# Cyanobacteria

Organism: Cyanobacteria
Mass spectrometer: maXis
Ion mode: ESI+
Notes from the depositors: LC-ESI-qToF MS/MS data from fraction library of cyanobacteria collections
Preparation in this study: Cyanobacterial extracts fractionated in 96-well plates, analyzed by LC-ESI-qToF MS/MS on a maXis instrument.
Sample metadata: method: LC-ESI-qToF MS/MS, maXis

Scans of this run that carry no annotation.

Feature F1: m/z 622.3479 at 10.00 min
mz,intensity
622.350,13
620.329,13
523.253,28
522.255,23
521.252,100
464.238,13
463.243,20
462.238,68
426.257,30
420.887,16

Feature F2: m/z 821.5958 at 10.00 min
mz,intensity
821.597,100
685.566,10
642.712,10
494.560,16
480.221,11
479.279,11
370.730,11
359.163,10
322.857,11
226.952,43

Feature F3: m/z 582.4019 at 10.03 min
mz,intensity
582.402,100
447.904,10
446.886,5
446.000,4
314.851,5
310.917,4
272.202,4
226.950,4
224.889,5
172.098,4

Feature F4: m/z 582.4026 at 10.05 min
mz,intensity
582.401,100
580.423,10
580.296,4
579.917,6
462.242,5
427.039,4
308.885,4
226.949,7
214.162,3
150.069,3

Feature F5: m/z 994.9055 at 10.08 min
mz,intensity
994.897,11
777.358,6
584.314,6
524.602,18
523.597,53
522.596,100
430.923,9
379.913,6
242.926,8
226.951,9

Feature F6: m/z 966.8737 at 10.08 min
mz,intensity
966.878,11
497.300,8
496.567,14
496.305,8
495.570,49
495.300,24
494.566,100
494.479,4
369.688,5
326.352,4

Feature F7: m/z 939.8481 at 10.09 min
mz,intensity
637.205,7
468.537,11
467.537,38
466.535,100
465.211,10
430.916,7
405.255,8
391.849,8
226.951,20
158.967,9

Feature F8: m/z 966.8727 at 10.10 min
mz,intensity
728.805,10
496.571,11
496.295,12
495.567,42
495.308,31
494.567,100
331.738,11
226.951,33
216.928,12
135.008,10

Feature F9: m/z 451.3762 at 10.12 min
mz,intensity
451.377,100
445.244,5
439.351,5
420.285,4
413.312,5
413.258,14
371.166,6
342.983,5
341.242,5
293.331,4

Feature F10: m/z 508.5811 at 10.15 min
mz,intensity
508.581,100
506.569,4
505.337,4
391.801,4
308.888,7
306.900,7
284.292,4
270.317,4
226.964,4
167.065,4

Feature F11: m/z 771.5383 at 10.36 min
mz,intensity
771.538,100
769.553,10
767.501,8
634.873,15
566.889,18
498.900,25
430.913,19
362.927,24
226.953,63
158.964,23

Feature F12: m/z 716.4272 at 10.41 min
mz,intensity
716.426,100
518.498,9
444.867,13
430.903,26
388.853,10
362.930,11
352.896,9
306.896,12
226.951,15
158.962,15

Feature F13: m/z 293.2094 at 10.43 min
mz,intensity
293.208,100
291.151,8
290.306,7
226.951,21
160.134,19
159.002,7
158.964,42
124.115,8
112.077,8
90.978,9

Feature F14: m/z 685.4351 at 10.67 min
mz,intensity
685.433,100
683.435,19
650.418,9
362.925,11
320.867,12
273.026,9
263.122,8
226.953,20
208.946,8
158.965,8

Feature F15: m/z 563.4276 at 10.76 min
mz,intensity
563.429,100
561.393,9
430.920,7
363.926,5
362.925,14
294.936,5
289.165,4
288.922,4
226.950,15
158.963,15

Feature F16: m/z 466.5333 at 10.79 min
mz,intensity
466.536,100
464.491,4
463.286,5
451.361,5
386.233,5
252.876,4
242.289,11
226.956,4
206.823,4
158.962,4

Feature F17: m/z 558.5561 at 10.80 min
mz,intensity
558.557,100
555.862,26
524.454,27
352.891,34
268.233,32
267.230,85
235.203,62
226.950,44
207.184,28
79.032,31

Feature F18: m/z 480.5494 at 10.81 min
mz,intensity
480.552,100
477.318,3
441.295,8
371.163,3
354.844,3
254.287,3
243.948,3
228.274,5
158.964,3
90.979,3

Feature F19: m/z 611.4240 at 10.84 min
mz,intensity
611.423,100
609.319,13
608.939,11
608.745,11
608.690,13
589.739,12
474.465,19
270.851,20
226.954,17
158.966,19

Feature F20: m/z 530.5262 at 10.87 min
mz,intensity
530.526,57
495.347,24
469.825,20
452.435,19
280.199,20
279.197,37
263.142,19
227.241,20
226.951,100
158.963,52

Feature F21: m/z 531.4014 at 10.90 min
mz,intensity
531.401,100
529.368,7
529.322,4
528.549,4
453.786,3
447.277,3
430.916,4
362.926,5
256.968,3
226.952,26

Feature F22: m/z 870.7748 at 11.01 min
mz,intensity
868.558,15
566.882,14
498.903,19
432.773,11
430.915,22
362.925,27
226.952,100
198.039,11
146.116,11
135.047,11

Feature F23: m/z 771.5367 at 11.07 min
mz,intensity
771.536,100
769.521,5
634.866,6
566.888,11
498.901,18
431.923,5
430.914,14
362.931,8
226.952,46
158.965,23

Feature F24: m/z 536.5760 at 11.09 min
mz,intensity
536.578,100
534.556,7
533.328,10
520.577,10
494.537,9
336.944,7
285.298,10
284.298,10
200.956,9
99.046,7

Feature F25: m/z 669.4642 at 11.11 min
mz,intensity
669.463,100
667.493,7
634.885,8
566.880,7
498.902,9
430.912,12
362.928,18
311.295,9
283.263,7
226.952,22

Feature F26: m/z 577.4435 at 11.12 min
mz,intensity
577.443,100
575.416,6
536.587,11
282.310,8
243.945,6
226.951,9
214.112,6
200.950,6
159.967,7
109.105,6

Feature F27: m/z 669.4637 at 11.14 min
mz,intensity
669.462,100
667.691,4
667.498,5
498.912,4
485.102,4
431.907,4
430.913,14
362.925,5
226.951,20
158.965,4

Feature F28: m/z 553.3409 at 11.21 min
mz,intensity
551.632,5
550.632,7
509.549,7
508.545,9
499.288,6
498.283,41
497.280,100
442.228,5
441.217,19
226.946,5

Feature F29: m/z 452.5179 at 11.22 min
mz,intensity
452.519,100
450.496,6
450.305,6
450.255,6
432.294,6
382.305,6
381.302,5
372.160,7
352.826,7
261.021,9

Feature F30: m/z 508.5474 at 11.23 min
mz,intensity
508.545,100
506.566,4
382.405,3
381.437,3
371.164,4
306.894,3
285.296,4
284.294,3
271.315,4
256.263,6

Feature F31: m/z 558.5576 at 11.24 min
mz,intensity
558.559,100
556.390,17
510.559,9
509.260,9
493.111,10
426.323,10
420.889,11
216.932,9
166.097,9
158.964,9

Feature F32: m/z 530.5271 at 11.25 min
mz,intensity
530.526,100
528.617,2
463.186,3
362.928,3
326.873,2
320.856,2
258.955,2
227.959,2
226.951,23
158.964,3

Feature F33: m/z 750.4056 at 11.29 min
mz,intensity
747.853,23
746.846,20
712.381,30
711.376,41
710.380,35
709.379,100
693.352,8
494.570,12
430.921,8
226.953,29

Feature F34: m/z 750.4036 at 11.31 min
mz,intensity
747.848,15
746.846,41
712.385,28
711.381,79
710.383,47
709.448,10
709.381,100
695.341,9
226.954,10
158.965,13

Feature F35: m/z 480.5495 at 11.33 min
mz,intensity
480.550,100
478.556,5
477.488,6
438.492,5
277.181,11
257.261,5
256.298,5
242.288,7
240.269,5
228.223,5

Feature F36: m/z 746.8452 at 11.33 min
mz,intensity
746.848,47
744.828,9
711.382,11
710.378,19
709.378,100
423.797,9
279.194,19
252.880,8
242.920,9
235.137,19

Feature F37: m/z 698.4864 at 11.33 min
mz,intensity
698.483,17
688.069,10
634.876,13
566.885,27
498.913,20
431.913,12
430.913,37
362.930,9
275.019,9
226.952,100

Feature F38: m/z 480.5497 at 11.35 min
mz,intensity
480.551,100
478.543,6
477.490,6
472.304,5
443.435,4
256.260,8
228.267,7
209.219,4
180.972,6
107.972,6

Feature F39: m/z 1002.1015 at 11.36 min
mz,intensity
865.755,11
702.868,16
566.895,19
495.568,26
494.562,100
456.832,8
430.899,10
405.186,9
362.924,13
226.952,34

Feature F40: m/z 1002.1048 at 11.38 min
mz,intensity
796.765,14
634.879,14
508.555,17
495.570,53
494.564,100
430.917,20
362.930,33
265.960,13
226.956,33
158.969,14

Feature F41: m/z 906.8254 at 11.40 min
mz,intensity
904.577,19
770.852,37
702.861,30
634.866,21
566.880,16
537.227,15
430.914,15
402.374,54
362.926,43
226.952,100

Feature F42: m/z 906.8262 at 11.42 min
mz,intensity
904.570,26
903.552,18
770.843,23
702.867,31
634.873,26
430.910,37
402.375,43
362.928,33
226.952,100
158.966,25

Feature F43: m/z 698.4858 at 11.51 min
mz,intensity
698.485,100
696.651,7
696.510,7
566.888,17
498.898,6
430.914,26
424.902,5
362.926,14
226.951,45
158.963,9

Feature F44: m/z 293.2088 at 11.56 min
mz,intensity
293.209,39
291.157,28
226.952,100
196.976,8
188.914,9
161.139,14
160.134,24
158.965,82
147.824,10
90.978,11

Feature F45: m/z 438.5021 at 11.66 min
mz,intensity
438.503,100
371.163,15
369.209,5
357.144,5
321.881,4
302.179,4
232.894,4
216.925,4
204.148,5
158.972,4

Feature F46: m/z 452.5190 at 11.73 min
mz,intensity
452.518,100
450.811,5
424.419,6
242.281,5
229.194,7
226.952,6
188.980,6
184.888,6
178.991,6
145.077,6

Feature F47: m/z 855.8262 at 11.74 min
mz,intensity
853.743,14
853.678,22
853.551,12
852.606,13
721.915,12
642.428,14
556.950,11
243.942,21
226.951,100
158.963,18

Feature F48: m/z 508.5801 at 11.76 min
mz,intensity
508.577,100
506.556,5
506.516,7
505.522,5
439.152,9
437.774,4
371.165,7
270.312,4
256.262,7
228.233,4

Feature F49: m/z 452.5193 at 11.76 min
mz,intensity
452.517,100
431.940,6
409.168,7
373.180,6
348.750,7
328.283,7
286.062,6
236.930,7
214.245,6
181.947,6

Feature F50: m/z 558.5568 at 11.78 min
mz,intensity
558.559,100
446.002,11
398.290,10
354.882,14
299.913,11
216.921,11
164.919,10
143.032,10
138.881,13
135.004,10

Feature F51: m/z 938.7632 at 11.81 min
mz,intensity
770.851,16
634.880,18
566.895,19
522.595,11
498.904,15
430.913,19
362.930,16
265.977,12
226.952,100
158.965,22

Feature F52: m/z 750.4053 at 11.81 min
mz,intensity
748.864,13
746.852,31
712.458,12
712.375,16
711.379,38
710.387,27
709.379,100
430.913,11
226.954,34
158.966,15

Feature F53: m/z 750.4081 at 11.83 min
mz,intensity
748.855,24
747.850,40
746.839,52
712.382,28
711.375,54
710.381,67
709.378,100
547.845,13
226.952,38
158.964,16

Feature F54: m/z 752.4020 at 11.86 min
mz,intensity
749.453,15
748.849,17
712.384,19
711.379,46
710.382,60
709.378,100
702.300,12
694.343,13
226.951,34
136.112,11

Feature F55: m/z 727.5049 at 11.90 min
mz,intensity
727.508,100
697.445,6
687.444,13
686.435,18
685.440,42
592.812,6
362.935,6
237.907,7
226.957,22
221.157,6

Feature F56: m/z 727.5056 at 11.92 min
mz,intensity
727.508,100
725.694,7
725.535,8
687.449,7
686.442,53
685.440,64
684.313,7
668.313,9
385.177,7
203.896,7

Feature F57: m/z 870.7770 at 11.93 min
mz,intensity
867.565,13
703.874,12
566.885,21
498.910,13
442.818,10
430.915,43
362.927,33
227.953,14
226.953,100
158.967,24

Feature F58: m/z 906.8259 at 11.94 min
mz,intensity
771.855,13
770.855,24
702.866,18
634.878,34
631.254,23
498.903,18
430.920,18
362.927,20
294.941,16
226.953,100

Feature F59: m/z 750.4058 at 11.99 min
mz,intensity
747.852,5
746.845,7
713.389,5
712.383,18
711.381,51
710.384,53
709.380,100
693.349,5

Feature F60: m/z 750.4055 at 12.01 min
mz,intensity
713.381,6
712.382,24
711.380,61
710.384,55
709.380,100
